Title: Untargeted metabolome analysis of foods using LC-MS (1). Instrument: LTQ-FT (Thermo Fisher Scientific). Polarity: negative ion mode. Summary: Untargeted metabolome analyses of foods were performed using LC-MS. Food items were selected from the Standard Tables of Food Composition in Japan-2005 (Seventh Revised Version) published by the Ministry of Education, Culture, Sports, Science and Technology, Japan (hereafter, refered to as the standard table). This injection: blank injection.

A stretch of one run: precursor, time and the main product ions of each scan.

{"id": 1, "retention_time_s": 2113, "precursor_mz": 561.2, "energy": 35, "mz": [515.0, 537.7, 542.8, 549.9, 406.3, 453.9, 389.2, 516.2, 472.8, 512.9, 526.4, 546.7, 498.6, 489.1, 490.1, 533.8, 517.5, 415.7], "abundance": [999, 532, 435, 257, 243, 243, 181, 181, 154, 154, 139, 132, 125, 121, 105, 99, 94, 77]}

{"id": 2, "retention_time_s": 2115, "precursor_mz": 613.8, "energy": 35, "mz": [595.4, 605.0, 517.9, 540.7, 582.0, 613.6, 583.0, 551.9, 597.2, 578.0, 355.4, 596.2, 577.4, 586.9, 568.5], "abundance": [999, 269, 252, 155, 131, 121, 118, 117, 117, 90, 60, 60, 52, 35, 22]}

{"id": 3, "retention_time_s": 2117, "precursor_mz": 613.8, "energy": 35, "mz": [568.0, 581.9, 596.1, 457.2, 523.1, 524.7, 570.3, 586.6, 525.6, 596.8, 478.1, 595.1, 598.5, 605.3], "abundance": [999, 938, 656, 521, 510, 310, 310, 302, 285, 250, 186, 156, 101, 79]}

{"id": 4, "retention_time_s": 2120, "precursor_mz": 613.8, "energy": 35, "mz": [581.5, 568.8, 568.0, 600.7, 496.4, 379.2, 570.0, 595.6, 503.8, 506.4, 578.1, 549.8, 507.3, 513.7], "abundance": [999, 820, 426, 316, 254, 232, 199, 171, 125, 120, 104, 87, 70, 62]}

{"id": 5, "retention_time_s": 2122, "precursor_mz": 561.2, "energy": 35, "mz": [547.6, 537.5, 534.8, 514.9, 560.8, 517.2, 487.4, 493.6, 531.0, 538.8, 543.1, 488.3, 543.8, 505.0, 432.8, 526.9], "abundance": [999, 572, 507, 490, 233, 220, 211, 182, 165, 145, 119, 115, 114, 80, 56, 51]}

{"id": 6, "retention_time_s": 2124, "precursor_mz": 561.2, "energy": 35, "mz": [471.6, 524.9, 547.1, 529.0, 538.6, 515.4, 465.2], "abundance": [999, 482, 450, 233, 188, 180, 78]}

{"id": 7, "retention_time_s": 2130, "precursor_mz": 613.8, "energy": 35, "mz": [595.0, 567.6, 590.4, 595.9, 538.3, 521.1, 550.1, 475.0, 569.5, 549.2, 566.9, 570.2, 613.9, 585.4, 480.0, 465.2, 357.2, 611.7], "abundance": [999, 985, 955, 851, 844, 603, 522, 451, 411, 363, 333, 331, 321, 187, 171, 161, 157, 148]}

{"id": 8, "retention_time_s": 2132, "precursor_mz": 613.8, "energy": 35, "mz": [595.8, 567.6, 590.9, 547.5, 574.9, 583.5, 524.0, 536.8, 594.7, 587.7, 568.3, 614.1, 539.0, 522.1, 571.8, 468.1], "abundance": [999, 721, 672, 573, 474, 310, 286, 278, 245, 229, 150, 144, 113, 91, 90, 84]}

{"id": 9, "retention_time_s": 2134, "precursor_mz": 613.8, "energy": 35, "mz": [567.8, 550.0, 570.1, 566.9, 595.8, 590.3, 604.9, 605.7, 287.3, 593.0, 194.9, 500.0, 598.5, 368.8, 578.8, 507.2], "abundance": [999, 837, 532, 399, 331, 312, 308, 232, 215, 184, 141, 111, 82, 77, 46, 46]}

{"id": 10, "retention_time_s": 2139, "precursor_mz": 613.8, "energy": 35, "mz": [583.5, 567.1, 569.7, 570.8, 577.8, 585.0, 567.9, 522.1, 526.3, 549.6, 469.1, 604.3, 596.3, 483.1, 512.8, 441.0], "abundance": [999, 761, 761, 416, 283, 254, 233, 229, 206, 180, 166, 136, 129, 123, 121, 94]}

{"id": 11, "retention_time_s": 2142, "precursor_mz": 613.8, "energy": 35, "mz": [590.5, 567.9, 578.0, 591.3, 604.7, 567.2, 569.6, 595.1, 496.3, 549.0, 573.2, 468.2, 551.7, 524.1, 505.1, 577.3], "abundance": [999, 621, 455, 440, 344, 272, 256, 233, 190, 169, 151, 131, 129, 110, 103, 66]}

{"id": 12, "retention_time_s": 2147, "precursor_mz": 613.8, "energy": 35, "mz": [567.6, 595.8, 591.1, 581.4, 549.8, 551.2, 545.7, 596.7, 451.9, 577.6, 539.9, 529.2, 585.7, 517.8, 458.9, 424.1], "abundance": [999, 786, 599, 585, 507, 505, 488, 487, 456, 439, 415, 175, 175, 155, 115, 114]}

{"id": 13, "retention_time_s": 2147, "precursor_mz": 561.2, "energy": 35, "mz": [542.9, 514.7, 532.9, 543.9, 537.4, 516.6, 519.3, 348.7, 468.3, 382.3, 471.9, 552.4, 533.8], "abundance": [999, 790, 311, 303, 244, 225, 176, 102, 101, 85, 59, 54, 47]}

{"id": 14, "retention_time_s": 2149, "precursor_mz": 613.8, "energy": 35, "mz": [567.6, 595.6, 498.0, 532.2, 583.5, 517.0, 570.4, 568.8, 523.9, 604.4, 521.8], "abundance": [999, 925, 432, 398, 355, 220, 208, 180, 110, 109, 62]}

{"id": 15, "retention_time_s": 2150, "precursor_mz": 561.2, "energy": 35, "mz": [542.9, 552.5, 498.0, 492.9, 499.8, 514.8, 191.0, 498.8, 522.8, 516.1, 513.0, 544.1, 527.4, 561.4], "abundance": [999, 641, 489, 424, 420, 317, 287, 267, 208, 147, 141, 117, 100, 93]}

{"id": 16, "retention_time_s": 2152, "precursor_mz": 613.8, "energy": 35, "mz": [551.9, 591.0, 595.7, 567.5, 568.2, 605.4, 597.8, 545.7, 581.2, 604.3, 570.7, 476.8, 614.0], "abundance": [999, 838, 637, 544, 538, 514, 381, 317, 296, 272, 193, 164, 104]}

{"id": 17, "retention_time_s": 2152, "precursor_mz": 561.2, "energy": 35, "mz": [515.0, 552.4, 513.1, 542.6, 498.0, 544.3, 470.4, 496.0, 459.0, 543.3, 538.7, 294.2, 481.2, 471.1, 515.8, 553.2, 477.0], "abundance": [999, 910, 601, 490, 359, 268, 205, 201, 191, 188, 187, 160, 160, 140, 121, 114, 104]}

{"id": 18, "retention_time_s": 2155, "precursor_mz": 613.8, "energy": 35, "mz": [595.7, 566.2, 567.8, 605.9, 529.2, 567.0, 539.8, 305.3, 603.7, 574.5, 571.1, 584.6, 568.8, 516.1], "abundance": [999, 698, 677, 531, 430, 422, 383, 361, 321, 307, 267, 239, 231, 138]}

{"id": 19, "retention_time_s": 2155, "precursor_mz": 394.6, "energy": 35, "mz": [351.2, 377.0, 264.0, 349.9, 385.1, 376.0, 303.3, 298.2, 328.1, 321.9, 349.2, 305.9, 348.2, 320.0], "abundance": [999, 566, 407, 368, 357, 275, 215, 155, 125, 124, 122, 120, 114, 65]}

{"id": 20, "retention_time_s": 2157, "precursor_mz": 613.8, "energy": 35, "mz": [595.9, 595.3, 568.2, 551.6, 569.0, 581.2, 613.4, 539.9, 590.4, 552.4, 516.8, 598.8, 604.9, 402.2], "abundance": [999, 677, 623, 545, 346, 311, 253, 240, 157, 144, 71, 68, 68, 43]}

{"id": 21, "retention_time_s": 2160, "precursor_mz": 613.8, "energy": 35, "mz": [604.6, 567.9, 595.6, 589.6, 569.3, 613.7, 523.9, 590.2, 578.2, 591.5, 546.0, 516.9], "abundance": [999, 608, 509, 401, 314, 280, 249, 222, 195, 185, 102, 92]}

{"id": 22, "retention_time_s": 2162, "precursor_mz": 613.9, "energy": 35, "mz": [604.8, 595.3, 577.9, 614.1, 572.3, 596.5, 585.2, 594.4, 595.9, 407.2, 582.7, 568.0, 460.1, 270.0, 569.4, 598.6, 443.0, 600.2], "abundance": [999, 586, 567, 368, 323, 287, 275, 265, 243, 226, 219, 207, 190, 171, 134, 125, 123, 92]}

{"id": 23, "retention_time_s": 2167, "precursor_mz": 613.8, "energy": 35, "mz": [567.7, 605.2, 596.1, 604.6, 539.9, 570.0, 586.5, 584.5, 253.3, 557.0, 568.9, 592.6, 540.6, 543.6], "abundance": [999, 596, 357, 291, 279, 233, 215, 205, 202, 126, 110, 91, 73, 65]}

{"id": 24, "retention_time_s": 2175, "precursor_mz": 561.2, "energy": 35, "mz": [542.9, 508.1, 537.9, 515.0, 554.8, 532.0, 425.2, 551.9, 516.9, 471.4, 543.6, 427.1, 475.6], "abundance": [999, 440, 399, 279, 231, 205, 166, 153, 116, 78, 54, 49, 30]}

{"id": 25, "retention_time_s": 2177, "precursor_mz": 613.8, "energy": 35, "mz": [595.9, 516.8, 605.2, 539.6, 567.9, 467.6, 595.0, 613.8, 552.9, 565.3, 466.7, 567.0, 534.2, 570.1], "abundance": [999, 810, 710, 372, 330, 271, 255, 253, 160, 151, 136, 106, 93, 66]}

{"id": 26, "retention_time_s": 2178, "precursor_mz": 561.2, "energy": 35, "mz": [515.4, 516.9, 545.9, 542.8, 503.6, 473.7, 525.1, 472.1, 552.6, 529.6, 527.1, 497.0, 416.7, 513.2, 530.7, 425.2, 444.0, 544.0], "abundance": [999, 903, 689, 500, 482, 364, 323, 276, 267, 263, 230, 210, 202, 200, 181, 175, 153, 135]}

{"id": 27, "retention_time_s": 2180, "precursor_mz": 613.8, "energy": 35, "mz": [595.4, 567.0, 596.0, 605.6, 551.4, 583.1, 467.8, 326.1, 570.0, 357.1, 517.3, 449.1, 567.8, 529.0], "abundance": [999, 536, 440, 367, 170, 143, 128, 91, 77, 70, 68, 57, 51, 41]}

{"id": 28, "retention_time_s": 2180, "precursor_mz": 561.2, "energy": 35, "mz": [514.9, 542.9, 543.8, 551.9, 525.2, 499.2, 503.2, 536.0, 473.8, 538.0, 515.8, 547.8, 534.9, 486.1, 495.9, 353.3, 373.3, 334.7], "abundance": [999, 887, 569, 319, 287, 253, 241, 225, 222, 164, 158, 157, 152, 140, 138, 124, 124, 100]}

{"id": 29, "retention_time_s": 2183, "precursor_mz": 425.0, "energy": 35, "mz": [379.1, 415.7, 406.9, 357.0, 378.4, 208.2, 409.4, 333.4, 329.2, 249.2, 369.7, 311.2, 394.0, 339.9, 335.4, 338.0, 424.8, 387.5], "abundance": [999, 884, 713, 539, 358, 174, 151, 126, 117, 112, 108, 107, 97, 89, 78, 64, 55, 40]}

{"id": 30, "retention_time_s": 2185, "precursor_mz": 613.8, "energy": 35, "mz": [594.9, 567.0, 600.4, 595.9, 567.9, 583.6, 521.7, 604.3, 549.7, 591.2, 540.0, 577.9, 413.8, 480.5, 569.2], "abundance": [999, 748, 610, 500, 452, 416, 409, 360, 348, 301, 215, 180, 157, 104, 55]}

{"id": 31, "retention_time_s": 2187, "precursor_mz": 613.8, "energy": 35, "mz": [604.5, 568.0, 444.3, 570.0, 590.9, 526.8, 539.1, 527.7, 595.9, 467.7, 321.1, 521.9, 556.0, 586.9, 441.0, 566.8, 562.8, 532.1], "abundance": [999, 966, 425, 399, 373, 327, 283, 258, 218, 201, 198, 176, 139, 122, 114, 105, 85, 50]}

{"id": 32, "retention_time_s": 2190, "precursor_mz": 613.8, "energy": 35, "mz": [573.5, 567.9, 591.5, 596.0, 595.0, 388.9, 566.1, 557.8, 597.5, 606.7, 546.2, 569.7, 589.9, 585.6, 526.7, 583.1, 517.8, 525.9], "abundance": [999, 990, 957, 874, 868, 784, 739, 421, 410, 400, 395, 391, 287, 272, 221, 218, 203, 189]}

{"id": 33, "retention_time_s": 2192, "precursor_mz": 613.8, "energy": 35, "mz": [595.8, 567.7, 455.9, 566.6, 604.3, 524.1, 601.1, 605.0, 581.1, 583.1, 526.6, 565.9, 525.7, 554.5, 396.0, 596.8, 536.1, 190.9], "abundance": [999, 867, 643, 449, 395, 325, 321, 309, 277, 259, 256, 219, 206, 184, 170, 163, 163, 151]}

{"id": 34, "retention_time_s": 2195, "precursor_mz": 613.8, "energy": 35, "mz": [567.7, 595.7, 569.2, 550.9, 591.5, 603.6, 582.3, 452.9, 380.6, 599.6, 593.0, 529.7], "abundance": [999, 989, 468, 296, 278, 227, 226, 218, 200, 175, 132, 98]}

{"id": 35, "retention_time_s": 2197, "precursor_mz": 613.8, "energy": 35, "mz": [595.7, 614.0, 564.9, 549.1, 567.9, 499.8, 546.1, 590.7, 530.3, 453.8, 577.8, 507.9, 344.2, 426.0, 499.1, 571.3, 497.9, 546.9], "abundance": [999, 712, 615, 601, 299, 273, 225, 189, 161, 134, 115, 109, 103, 85, 85, 81, 77, 59]}

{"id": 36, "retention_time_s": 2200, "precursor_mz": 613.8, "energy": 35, "mz": [568.0, 595.9, 584.6, 566.1, 595.3, 605.0, 455.3, 582.4, 613.8, 557.0, 423.0, 578.0, 570.1], "abundance": [999, 515, 435, 314, 291, 247, 183, 143, 119, 117, 110, 104, 86]}

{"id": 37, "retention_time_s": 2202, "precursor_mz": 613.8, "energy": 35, "mz": [567.1, 567.9, 525.6, 577.5, 596.0, 539.9, 595.3, 590.3, 586.1, 604.3, 463.0, 551.9, 524.1, 570.7, 550.1, 378.2, 547.9, 597.6], "abundance": [999, 767, 509, 272, 266, 265, 245, 214, 204, 204, 189, 181, 166, 162, 132, 130, 123, 122]}

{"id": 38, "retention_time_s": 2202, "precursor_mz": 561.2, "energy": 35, "mz": [542.6, 517.0, 492.7, 517.9, 553.0, 472.1, 537.7, 497.2, 554.2, 551.6, 543.5, 529.9, 532.6, 502.9, 535.7, 515.3, 450.7], "abundance": [999, 714, 639, 260, 217, 198, 176, 155, 148, 141, 131, 122, 89, 83, 72, 62, 56]}

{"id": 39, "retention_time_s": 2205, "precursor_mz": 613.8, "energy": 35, "mz": [567.1, 572.1, 595.6, 567.9, 495.3, 546.2, 558.5, 565.1, 568.9, 422.8, 484.5, 569.9, 529.8, 525.1, 578.5, 548.9, 517.3, 557.5], "abundance": [999, 450, 429, 376, 339, 303, 257, 201, 190, 179, 173, 170, 169, 168, 125, 97, 84, 49]}

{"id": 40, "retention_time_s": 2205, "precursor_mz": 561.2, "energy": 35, "mz": [542.9, 528.2, 432.5, 517.9, 401.1, 465.1, 362.8, 531.2, 448.0, 514.7, 516.9, 493.0, 431.2, 533.0, 450.9, 500.0], "abundance": [999, 984, 320, 297, 268, 259, 251, 241, 172, 171, 115, 95, 89, 84, 80, 50]}

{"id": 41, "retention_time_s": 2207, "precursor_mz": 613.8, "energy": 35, "mz": [594.4, 582.3, 596.0, 590.2, 581.4, 568.2, 569.2, 595.0, 557.1, 599.3, 572.6, 588.8, 546.1, 552.7, 504.1, 567.0], "abundance": [999, 802, 732, 698, 663, 593, 584, 497, 390, 381, 343, 276, 263, 263, 217, 147]}

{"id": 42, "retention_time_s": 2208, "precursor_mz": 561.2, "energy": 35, "mz": [514.9, 508.6, 538.4, 542.9, 551.8, 493.2, 448.4, 474.0, 464.8, 516.7, 543.7, 469.1], "abundance": [999, 561, 458, 212, 207, 202, 156, 125, 95, 79, 75, 54]}

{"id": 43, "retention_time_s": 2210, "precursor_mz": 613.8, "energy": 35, "mz": [562.5, 552.0, 567.1, 569.3, 596.1, 573.1, 568.0, 592.3, 570.1, 539.6, 454.8, 468.3, 460.0, 443.2, 466.8], "abundance": [999, 928, 773, 704, 695, 587, 563, 471, 453, 407, 391, 237, 231, 163, 137]}

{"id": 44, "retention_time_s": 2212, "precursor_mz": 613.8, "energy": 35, "mz": [567.7, 595.1, 591.1, 526.7, 604.4, 613.8, 466.7, 596.0, 524.1, 575.7, 582.0, 559.7, 522.1, 582.9, 527.8, 492.1, 551.3, 570.7], "abundance": [999, 627, 435, 421, 242, 224, 196, 191, 186, 142, 123, 119, 116, 115, 108, 105, 82, 80]}

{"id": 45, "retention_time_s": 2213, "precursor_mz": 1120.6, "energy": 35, "mz": [1083.8, 1021.1, 1100.1, 1120.9, 679.5], "abundance": [999, 397, 275, 217, 186]}

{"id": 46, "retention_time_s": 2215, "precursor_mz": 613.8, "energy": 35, "mz": [567.7, 566.9, 595.6, 569.7, 590.4, 591.5, 584.9, 582.3, 283.5, 613.9, 525.5, 523.5, 573.4, 551.8, 579.6, 384.4, 451.7, 596.8], "abundance": [999, 899, 547, 408, 388, 387, 368, 320, 320, 259, 248, 210, 198, 193, 181, 152, 136, 125]}

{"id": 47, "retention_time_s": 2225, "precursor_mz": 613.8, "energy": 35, "mz": [596.3, 567.8, 566.7, 568.5, 594.9, 517.7, 591.9, 569.8, 541.0, 572.6, 613.9, 537.7, 527.9, 594.0, 584.8, 581.9, 604.4, 526.5], "abundance": [999, 982, 859, 766, 700, 640, 556, 514, 399, 386, 270, 219, 196, 191, 187, 176, 122, 122]}

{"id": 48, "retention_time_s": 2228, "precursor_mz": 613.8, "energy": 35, "mz": [325.3, 595.0, 545.0, 607.3, 569.4, 570.0, 567.2, 584.8], "abundance": [999, 784, 738, 445, 413, 383, 295, 271]}

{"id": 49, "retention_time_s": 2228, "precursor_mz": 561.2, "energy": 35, "mz": [542.9, 539.1, 514.6, 530.0, 531.2, 544.0, 448.6, 560.9, 469.1, 477.0, 551.8, 517.2, 526.0, 435.6, 498.2, 499.3, 515.5], "abundance": [999, 624, 549, 488, 486, 477, 459, 395, 387, 381, 378, 329, 305, 233, 232, 166, 141]}

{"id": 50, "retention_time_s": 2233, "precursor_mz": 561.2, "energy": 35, "mz": [517.6, 529.9, 538.3, 515.0, 473.0, 506.8, 551.9, 529.1, 544.0, 385.7, 542.8, 486.6, 561.6, 499.8, 431.9, 525.9, 515.9, 179.1], "abundance": [999, 830, 726, 395, 376, 280, 273, 226, 199, 176, 116, 110, 110, 106, 90, 90, 70, 64]}

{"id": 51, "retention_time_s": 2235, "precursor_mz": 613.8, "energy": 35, "mz": [595.6, 567.9, 596.3, 594.6, 311.6, 569.7, 552.0, 466.8, 590.2, 566.6], "abundance": [999, 279, 205, 187, 174, 130, 120, 112, 101, 63]}

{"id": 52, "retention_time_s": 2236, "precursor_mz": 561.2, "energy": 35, "mz": [413.0, 514.7, 488.3, 508.6, 471.4, 543.0, 537.9, 516.8, 515.4, 541.8, 551.6, 501.1, 397.1, 525.0, 496.9, 534.3, 543.7, 552.5], "abundance": [999, 777, 594, 574, 516, 501, 470, 413, 335, 305, 268, 236, 191, 146, 122, 119, 109, 87]}

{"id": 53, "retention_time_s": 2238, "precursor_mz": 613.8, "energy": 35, "mz": [567.7, 577.2, 605.9, 569.0, 582.1, 385.2, 613.9, 596.1, 516.9, 546.1, 524.0], "abundance": [999, 422, 291, 246, 195, 194, 151, 146, 97, 46, 44]}

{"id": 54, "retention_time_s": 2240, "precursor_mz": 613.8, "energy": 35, "mz": [595.8, 578.1, 570.7, 590.2, 582.5, 550.4, 548.9, 604.5, 566.6, 551.8, 594.8, 585.8, 545.1, 596.6, 605.4, 558.9, 465.7, 577.4], "abundance": [999, 687, 564, 449, 427, 391, 374, 371, 298, 290, 231, 218, 213, 141, 126, 118, 118, 113]}

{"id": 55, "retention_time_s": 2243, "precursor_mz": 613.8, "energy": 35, "mz": [595.2, 567.9, 545.4, 596.6, 591.2, 598.9, 569.0, 566.9, 559.5, 605.8, 515.4, 437.4, 467.9, 541.1, 554.9], "abundance": [999, 809, 480, 412, 362, 340, 289, 190, 174, 159, 109, 100, 96, 91, 88]}

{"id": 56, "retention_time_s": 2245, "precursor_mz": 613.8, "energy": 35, "mz": [584.0, 595.7, 590.4, 569.0, 600.7, 578.0, 564.9, 335.1, 566.7, 604.3, 599.0, 507.1, 455.2, 567.6, 518.4], "abundance": [999, 772, 745, 602, 513, 488, 425, 317, 314, 276, 198, 196, 172, 152, 125]}

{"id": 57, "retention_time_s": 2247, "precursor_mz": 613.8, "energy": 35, "mz": [567.7, 604.5, 595.4, 584.9, 530.4, 593.4, 508.0, 596.1, 591.5, 598.0, 613.8, 404.4, 569.6, 605.7, 449.1, 549.9, 486.4], "abundance": [999, 694, 541, 444, 372, 324, 312, 182, 171, 164, 141, 121, 112, 87, 84, 55, 55]}

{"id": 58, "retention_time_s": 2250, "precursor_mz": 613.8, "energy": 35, "mz": [502.1, 566.9, 581.2, 590.9, 544.8, 549.3, 569.1, 596.7, 570.2, 498.9, 518.2, 604.1, 567.8, 546.3, 524.1, 614.0], "abundance": [999, 643, 587, 448, 394, 383, 296, 259, 257, 199, 140, 97, 95, 83, 74, 59]}

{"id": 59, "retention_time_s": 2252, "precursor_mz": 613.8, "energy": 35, "mz": [567.6, 550.9, 569.6, 399.3, 523.0, 451.0, 336.7, 290.1, 590.8, 581.9, 598.7, 578.1, 540.1, 570.3, 566.4], "abundance": [999, 977, 684, 454, 369, 304, 299, 210, 180, 158, 143, 137, 130, 128, 75]}

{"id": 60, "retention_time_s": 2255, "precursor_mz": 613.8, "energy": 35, "mz": [613.5, 596.0, 544.9, 567.5, 475.4, 595.1, 545.7, 548.5, 524.0, 557.0, 353.6, 540.8], "abundance": [999, 952, 597, 565, 403, 383, 340, 228, 220, 173, 109, 63]}
